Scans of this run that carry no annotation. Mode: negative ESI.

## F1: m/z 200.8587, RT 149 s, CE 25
peaks <- data.frame(mz_array = c(200.8589, 99.9245, 139.1123, 183.1046, 75.0069, 115.9194),
  intensity_array = c(10000, 1885, 703, 317, 307, 254))

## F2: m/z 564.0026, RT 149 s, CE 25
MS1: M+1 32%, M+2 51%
peaks <- data.frame(mz_array = c(519.0037, 97.4765, 78.2434, 302.5909, 129.4237, 119.0267, 130.7956, 107.0902, 104.4430),
  intensity_array = c(10000, 3938, 2927, 2864, 2822, 2791, 2778, 2585, 2515))

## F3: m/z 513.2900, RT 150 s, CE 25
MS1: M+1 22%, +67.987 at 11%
peaks <- data.frame(mz_array = c(96.9585, 288.2924, 195.8930, 293.8677),
  intensity_array = c(10000, 7363, 2028, 1870))

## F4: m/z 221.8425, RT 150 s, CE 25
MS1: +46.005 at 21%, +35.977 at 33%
peaks <- data.frame(mz_array = c(221.8423, 154.0619, 162.8387, 191.0250),
  intensity_array = c(10000, 1299, 1082, 811))

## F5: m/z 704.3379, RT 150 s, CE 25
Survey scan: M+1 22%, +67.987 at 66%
peaks <- data.frame(mz_array = c(112.9843, 575.7431, 616.3308, 389.4482, 193.1188, 492.7685, 511.6001),
  intensity_array = c(10000, 5933, 2015, 2000, 1860, 1854, 1660))

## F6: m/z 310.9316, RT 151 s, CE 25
peaks <- data.frame(mz_array = c(174.9554, 146.9611, 285.9991, 90.1212, 82.0464, 90.0859),
  intensity_array = c(10000, 957, 869, 824, 693, 692))

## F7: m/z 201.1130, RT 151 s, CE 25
peaks <- data.frame(mz_array = c(201.1127, 99.9244, 139.1118, 183.1020, 116.9270, 115.9192, 75.0067, 143.1067, 154.9969, 198.1830),
  intensity_array = c(10000, 7052, 2398, 1524, 1162, 1133, 909, 879, 864, 812))

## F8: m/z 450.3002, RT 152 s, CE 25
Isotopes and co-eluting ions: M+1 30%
peaks <- data.frame(mz_array = c(450.2991, 196.0376, 209.2316, 170.0726),
  intensity_array = c(10000, 2598, 1814, 1710))

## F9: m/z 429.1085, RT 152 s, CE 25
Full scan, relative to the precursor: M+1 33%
peaks <- data.frame(mz_array = c(91.0201, 119.8827, 323.7961, 238.2947),
  intensity_array = c(10000, 3574, 3450, 3306))

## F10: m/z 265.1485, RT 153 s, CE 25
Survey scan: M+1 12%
peaks <- data.frame(mz_array = c(265.1482, 97.4797, 208.4541, 81.1238),
  intensity_array = c(10000, 2216, 1621, 1592))

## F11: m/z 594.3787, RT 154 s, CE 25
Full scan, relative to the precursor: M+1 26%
peaks <- data.frame(mz_array = c(234.3149, 505.3904, 130.5051, 346.8359),
  intensity_array = c(10000, 9961, 9746, 9199))

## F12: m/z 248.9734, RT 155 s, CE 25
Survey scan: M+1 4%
peaks <- data.frame(mz_array = c(248.9732, 112.9843),
  intensity_array = c(10000, 76))

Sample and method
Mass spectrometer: Thermo Q Exactive Orbitrap
Method: negative ion mode
Run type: pooled QC
This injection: material: Renal cancer cells (RCC4); chromatography: Reversed phase; ACQUITY UPLC CSH C18 (150 x 2.1mm,1.7um); sample source: Renal cancer cells (RCC4) Factor Value[Ion
Title: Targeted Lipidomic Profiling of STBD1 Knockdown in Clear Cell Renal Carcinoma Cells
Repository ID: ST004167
